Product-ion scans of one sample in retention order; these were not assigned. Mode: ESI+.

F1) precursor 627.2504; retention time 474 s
above 50% of base peak: 372.1166, 417.1154
20-50%: 283.0696, 493.2163, 413.1384, 418.1145, 458.1463, 324.0964, 373.1258, 301.0849, 492.2057
5-20%: 322.1062, 516.2357, 315.0385, 300.1390, 281.0663, 494.2245, 284.0687

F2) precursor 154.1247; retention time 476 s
above 50% of base peak: 107.0466
20-50%: 152.0145
5-20%: 93.0450, 99.0586, 130.0663, 123.0910, 137.0425, 108.0519
below 5%: 66.9405, 106.9806

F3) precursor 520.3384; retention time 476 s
above 50% of base peak: 503.3132
20-50%: 504.3188
5-20%: 459.2926, 329.0903, 311.0881, 312.1254, 415.2688, 284.0923, 308.0889, 133.0909, 309.1798, 518.1361, 274.1433, 332.0916, 493.2161, 505.2939, 267.0859, 320.1603

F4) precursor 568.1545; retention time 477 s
above 50% of base peak: 296.0074, 270.0324, 506.1933, 358.0020, 322.1108, 417.1260
20-50%: 311.0615, 507.1819, 359.0064, 300.0139, 337.0409, 285.0385, 309.9943, 372.1089, 375.1217, 271.0557, 316.1389, 413.1585

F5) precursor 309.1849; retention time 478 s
above 50% of base peak: 110.0988, 96.0790, 128.1071, 146.0667, 102.0912
20-50%: 98.0909, 118.0680
5-20%: 291.1641, 94.0647, 129.0760, 154.1254, 172.1406, 117.0572, 105.0361, 130.0708, 108.0896, 109.0720, 111.0962

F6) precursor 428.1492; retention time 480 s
above 50% of base peak: 311.1037, 428.1522, 426.2145, 408.2076
20-50%: 291.0974, 280.1164, 276.1375
5-20%: 317.1496, 412.1915, 98.0561, 300.1290, 110.0545, 318.0912, 409.2739, 391.1127, 109.0591, 259.0462, 138.0670

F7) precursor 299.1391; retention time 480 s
above 50% of base peak: 282.1234, 299.1434
20-50%: 283.1210
5-20%: 267.1128, 281.1212, 132.0513, 280.0956, 103.0614, 182.0844, 105.0358, 297.1524, 130.0706, 128.0488, 167.0754, 284.1219
below 5%: 94.0551, 264.0943, 272.1304

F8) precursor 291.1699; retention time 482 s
above 50% of base peak: 289.1001, 107.0465, 273.0953, 132.0506, 275.0868, 117.0606, 105.0633
20-50%: 260.1133, 97.0828, 92.0441, 129.0642, 274.2208, 109.0790, 108.0877, 91.0506, 143.0675, 113.9730, 256.1489

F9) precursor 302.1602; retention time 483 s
above 50% of base peak: 302.1610
20-50%: 284.1400, 283.1153, 300.1376, 282.1397, 261.0849
5-20%: 287.0822, 285.1331, 259.0887, 286.1083, 133.0569, 106.0683, 120.0578, 273.0932, 288.0783, 258.1015, 113.0606, 151.0854

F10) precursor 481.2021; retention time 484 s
above 50% of base peak: 294.1147, 98.0583, 325.1173, 295.1326
20-50%: 302.1344, 479.1710, 463.1422, 126.0527, 296.1569, 315.1655, 450.1673, 110.0628, 416.2261, 284.1351, 283.1109, 353.1278, 466.1234, 328.0811

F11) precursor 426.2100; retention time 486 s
above 50% of base peak: 426.2103, 408.2191, 311.1034, 292.0922
20-50%: 407.1449, 320.1871, 424.2359, 98.0654, 409.1913, 424.1349, 148.0425, 196.0557, 365.0972, 409.0583, 265.1125, 307.0576, 291.1178, 380.1103

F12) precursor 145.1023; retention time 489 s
above 50% of base peak: 113.0354
20-50%: 112.0285, 99.0213, 96.9774, 91.0502, 126.0409
5-20%: 102.1057, 116.0440, 131.1619

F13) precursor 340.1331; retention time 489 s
above 50% of base peak: 340.1369
20-50%: 321.1205
5-20%: 320.0957, 338.1351, 303.1061, 310.1205, 293.1664, 278.0682, 302.0827, 295.1224, 148.1366, 294.1166, 280.9967, 236.1437, 110.0902, 325.0753, 280.1387, 324.1013

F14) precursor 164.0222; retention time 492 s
above 50% of base peak: 103.0511, 105.0633
20-50%: 130.0691, 106.0715, 120.0519, 104.0408
5-20%: 117.0656, 148.0729, 94.0721, 119.0716, 92.0411, 102.9571, 105.8606, 89.0266, 109.0967
below 5%: 118.8526

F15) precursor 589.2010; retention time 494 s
above 50% of base peak: 367.1370, 379.1276, 587.2675, 493.2179, 397.0774, 303.0681, 366.1869, 516.2441, 326.1181
20-50%: 494.2031, 324.1178, 333.1022, 421.0863, 442.1282, 475.2037, 451.2117, 342.1796, 365.1457

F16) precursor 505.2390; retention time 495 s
above 50% of base peak: 313.1175
20-50%: 295.1020, 91.0535, 297.0895, 336.1114, 399.0999, 296.1156, 291.2357, 352.0782, 372.1699, 503.1984, 282.1166, 377.1597
5-20%: 502.2230, 486.1788, 301.0869, 485.1881, 312.1263

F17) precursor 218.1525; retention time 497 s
above 50% of base peak: 150.0819, 106.0409, 133.0541
20-50%: 108.0554, 162.0829
5-20%: 123.0668, 151.0818

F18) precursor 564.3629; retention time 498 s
above 50% of base peak: 547.3335, 356.0753
20-50%: 564.3699, 309.1856, 493.2103, 538.2148, 329.0903, 354.1205, 548.3519, 267.0754, 562.2491, 355.0341, 357.0736, 352.0896
5-20%: 324.1095, 516.2372, 397.0925, 328.0834

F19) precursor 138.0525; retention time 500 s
above 50% of base peak: 120.0454
20-50%: 92.0469
5-20%: 121.0454, 93.0523

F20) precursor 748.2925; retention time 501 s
above 50% of base peak: 328.0182, 538.1576
20-50%: 539.1631, 351.0344
5-20%: 329.0347, 369.0404, 310.0154, 346.0303, 352.0381, 536.1439, 326.0213, 540.1616
below 5%: 327.0193, 541.1904

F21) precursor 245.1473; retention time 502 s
above 50% of base peak: 120.0823, 103.0546
5-20%: 154.0787, 98.0555, 121.0847, 153.0708, 125.0721
below 5%: 91.0511, 104.0587, 137.0722, 105.0706

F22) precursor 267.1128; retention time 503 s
above 50% of base peak: 267.1167
20-50%: 265.0991, 115.0558, 265.1725
5-20%: 109.0707, 105.0613, 131.0682, 130.0673, 247.1012, 120.0376, 155.0721, 116.0693, 119.0593, 132.0787, 103.0552, 118.0670, 123.1066
below 5%: 255.2965

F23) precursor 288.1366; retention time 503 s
above 50% of base peak: 125.0736
5-20%: 120.0480, 132.0499, 286.1340, 288.1370, 126.0739, 153.0682, 146.0672, 118.0658, 195.0805, 128.0515

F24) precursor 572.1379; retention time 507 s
above 50% of base peak: 328.0175
20-50%: 329.0968, 435.2386, 436.1120, 301.0972, 570.2477, 435.0967, 283.0872, 288.1425, 328.1545
5-20%: 120.0419, 327.1180, 310.0157, 326.0510, 453.1082, 286.1136, 436.2187, 569.2204

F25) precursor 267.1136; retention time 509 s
above 50% of base peak: 265.1435, 94.0612, 120.0549, 111.0827
20-50%: 105.0796, 103.0515, 142.0347, 136.1066, 92.0504, 122.0611, 149.0813, 143.0888, 153.1419, 118.0695, 249.1016, 187.9759, 137.0253, 95.0656

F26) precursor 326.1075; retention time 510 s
above 50% of base peak: 294.0783
5-20%: 266.0891, 295.0815, 324.1429, 308.1341, 309.0911, 279.1201, 284.1745
below 5%: 280.1621, 120.0384, 290.1365, 295.2348

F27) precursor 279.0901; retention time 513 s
above 50% of base peak: 279.0911
20-50%: 106.0375
5-20%: 121.0284, 262.0948, 152.0556, 149.0346, 107.0351, 277.1289, 134.0376, 153.0448, 261.0373, 98.0870, 132.0893, 102.0412, 261.1112
below 5%: 129.0687, 103.0490, 118.0664

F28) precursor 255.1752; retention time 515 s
above 50% of base peak: 130.1229
20-50%: 97.0615
5-20%: 112.1089, 105.0724, 131.1261, 99.0530, 97.0102, 110.0605, 111.0653, 98.0620, 109.0131, 209.1766, 119.9983, 103.0450, 118.0596, 125.0516, 148.1105, 198.1050

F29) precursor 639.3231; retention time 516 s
above 50% of base peak: 288.1282, 342.1269
20-50%: 284.1313, 412.1411, 355.1281, 289.1283, 356.1169, 336.1869, 354.1346, 431.1916, 285.1457, 358.1383, 306.1137, 312.1192, 310.1281, 365.1303, 338.1435, 480.5256

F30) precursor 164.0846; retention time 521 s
above 50% of base peak: 105.0768
20-50%: 117.0634, 119.0678, 123.0654, 103.0466
5-20%: 133.9517, 135.1096, 130.0676
below 5%: 104.0428

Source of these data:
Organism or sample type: Micromonospora aurantiaca
Mass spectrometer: micrOTOF-Q II
Preparation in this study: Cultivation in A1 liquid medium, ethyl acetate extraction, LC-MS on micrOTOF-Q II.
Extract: ethyl acetate
Material: culture extract
Medium: A1 liquid medium
Dataset: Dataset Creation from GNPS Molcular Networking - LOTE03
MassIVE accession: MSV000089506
